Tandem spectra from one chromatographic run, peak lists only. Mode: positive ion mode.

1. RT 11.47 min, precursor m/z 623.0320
```text
• 158.960/272
• 216.929/270
• 226.948/363
• 393.973/343
• 455.987/257
• 477.985/467
• 540.007/1000
• 540.999/222
• 558.015/232
• 623.040/703
```

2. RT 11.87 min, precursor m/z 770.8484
```text
• 135.006/13
• 158.927/15
• 158.966/148
• 226.951/1000
• 227.954/15
• 294.935/62
• 295.942/12
• 362.922/132
• 430.912/55
• 498.896/24
```

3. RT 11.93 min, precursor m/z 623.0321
```text
• 148.991/350
• 158.961/464
• 200.957/336
• 216.924/336
• 226.950/613
• 415.957/374
• 455.979/588
• 477.979/445
• 540.004/1000
• 558.029/371
```

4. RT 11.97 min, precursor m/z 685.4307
```text
• 158.969/88
• 200.955/111
• 226.953/293
• 227.941/76
• 270.985/55
• 348.985/52
• 379.929/66
• 453.249/55
• 532.889/70
• 685.439/1000
```

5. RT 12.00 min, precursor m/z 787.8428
```text
• 158.964/218
• 200.946/88
• 226.952/1000
• 243.939/254
• 244.984/103
• 311.895/60
• 311.925/117
• 312.035/105
• 362.915/141
• 498.877/65
```

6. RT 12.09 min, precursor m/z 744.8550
```text
• 135.001/69
• 158.967/123
• 200.951/1000
• 226.952/554
• 270.977/291
• 294.941/68
• 336.927/355
• 362.925/73
• 404.910/74
• 406.939/64
```

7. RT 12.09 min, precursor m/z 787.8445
```text
• 158.964/324
• 226.951/1000
• 243.941/303
• 244.980/94
• 270.972/95
• 294.936/95
• 310.930/103
• 311.936/90
• 312.042/85
• 362.930/149
```

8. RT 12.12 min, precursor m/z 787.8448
```text
• 158.967/203
• 184.071/182
• 200.959/97
• 226.952/1000
• 227.956/95
• 243.948/217
• 310.931/159
• 311.913/116
• 362.928/105
• 378.919/97
```

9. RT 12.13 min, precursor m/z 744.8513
```text
• 135.005/106
• 158.956/79
• 200.954/1000
• 226.949/200
• 243.941/58
• 270.986/94
• 310.929/47
• 336.927/218
• 362.907/57
• 404.914/135
```

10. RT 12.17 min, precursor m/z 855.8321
```text
• 158.965/321
• 174.955/127
• 200.956/243
• 226.952/1000
• 242.937/205
• 243.943/189
• 310.926/222
• 362.921/205
• 378.915/336
• 379.922/220
```

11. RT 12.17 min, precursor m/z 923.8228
```text
• 158.966/233
• 200.952/379
• 226.952/1000
• 294.942/135
• 310.929/183
• 311.934/137
• 336.930/139
• 362.921/213
• 378.923/210
• 447.917/149
```

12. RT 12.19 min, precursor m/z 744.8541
```text
• 135.002/37
• 158.969/52
• 200.897/55
• 200.953/1000
• 226.952/284
• 268.944/63
• 270.979/34
• 336.919/186
• 404.907/73
• 472.911/50
```

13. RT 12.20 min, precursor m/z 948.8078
```text
• 158.964/205
• 226.952/1000
• 336.928/231
• 362.923/242
• 404.915/335
• 430.913/202
• 472.894/234
• 540.887/316
• 608.846/141
• 608.878/258
```

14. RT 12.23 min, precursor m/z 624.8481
```text
• 158.966/490
• 200.952/381
• 216.923/419
• 218.921/173
• 226.952/792
• 336.930/151
• 540.008/162
• 560.260/81
• 622.028/1000
• 623.038/238
```

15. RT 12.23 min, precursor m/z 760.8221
```text
• 158.966/341
• 200.951/350
• 216.922/326
• 218.918/80
• 226.951/1000
• 336.924/195
• 352.893/134
• 404.919/104
• 430.912/78
• 608.876/88
```

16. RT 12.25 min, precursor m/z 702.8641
```text
• 158.965/192
• 184.076/17
• 226.952/1000
• 227.956/37
• 228.958/12
• 294.939/46
• 362.925/123
• 430.910/41
```

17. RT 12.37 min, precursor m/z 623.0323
```text
• 289.950/164
• 393.974/390
• 413.985/164
• 415.972/215
• 455.987/250
• 475.993/263
• 477.987/444
• 540.007/1000
• 558.015/401
• 623.034/973
```

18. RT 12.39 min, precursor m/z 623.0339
```text
• 331.955/127
• 393.970/133
• 413.972/98
• 415.974/133
• 455.985/255
• 475.991/203
• 477.987/294
• 540.007/1000
• 558.015/285
• 623.030/725
```

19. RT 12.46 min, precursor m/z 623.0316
```text
• 331.950/140
• 393.971/184
• 413.978/183
• 455.982/190
• 475.995/225
• 477.990/401
• 540.007/1000
• 541.014/160
• 558.016/286
• 623.031/820
```

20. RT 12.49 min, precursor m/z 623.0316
```text
• 351.958/131
• 393.974/227
• 413.975/154
• 415.969/151
• 455.987/163
• 475.991/205
• 477.988/435
• 540.006/1000
• 558.016/284
• 623.031/886
```

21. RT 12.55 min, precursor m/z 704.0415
```text
• 184.076/93
• 399.855/58
• 433.285/51
• 465.117/44
• 491.735/55
• 528.850/46
• 643.849/88
• 644.018/1000
• 645.001/116
```

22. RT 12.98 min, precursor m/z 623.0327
```text
• 331.957/128
• 393.972/237
• 413.978/136
• 415.970/131
• 455.985/216
• 475.994/245
• 477.991/394
• 540.005/1000
• 558.016/330
• 623.031/939
```

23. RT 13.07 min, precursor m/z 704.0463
```text
• 135.011/64
• 602.036/100
• 609.829/50
• 643.931/141
• 644.015/1000
• 644.912/51
• 644.960/55
• 645.010/141
• 685.987/53
```

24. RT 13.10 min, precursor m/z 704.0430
```text
• 295.921/56
• 602.024/187
• 644.012/1000
• 645.009/158
```

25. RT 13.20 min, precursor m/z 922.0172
```text
• 240.900/45
• 301.139/189
• 319.111/56
• 568.969/45
• 677.916/46
• 769.453/45
• 790.001/85
• 922.013/1000
```

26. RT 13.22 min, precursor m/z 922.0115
```text
• 250.897/52
• 447.414/53
• 493.855/52
• 522.994/55
• 565.976/66
• 621.999/58
• 643.999/83
• 696.912/60
• 790.005/75
• 922.020/1000
```

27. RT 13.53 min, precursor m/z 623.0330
```text
• 393.969/218
• 413.979/137
• 415.972/122
• 455.986/164
• 475.995/218
• 477.991/365
• 540.006/964
• 541.011/128
• 558.017/309
• 623.032/1000
```

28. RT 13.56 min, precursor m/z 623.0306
```text
• 393.970/202
• 413.973/147
• 415.970/146
• 455.987/193
• 475.994/241
• 477.990/360
• 540.006/1000
• 541.009/121
• 558.017/302
• 623.033/968
```

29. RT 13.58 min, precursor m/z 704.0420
```text
• 116.067/46
• 374.901/48
• 410.887/57
• 411.930/47
• 601.978/48
• 602.025/69
• 643.857/50
• 644.010/1000
• 645.039/105
```

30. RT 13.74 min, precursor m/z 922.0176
```text
• 295.044/40
• 301.147/39
• 644.010/37
• 789.973/82
• 922.010/1000
```

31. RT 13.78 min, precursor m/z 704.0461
```text
• 601.978/45
• 602.023/99
• 643.955/268
• 644.013/1000
• 645.025/167
```

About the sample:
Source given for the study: animalia
MS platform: maXis
Preparation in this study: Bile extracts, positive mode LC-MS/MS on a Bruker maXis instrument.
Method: positive mode LC-MS/MS, maXis
Material: bile
Title: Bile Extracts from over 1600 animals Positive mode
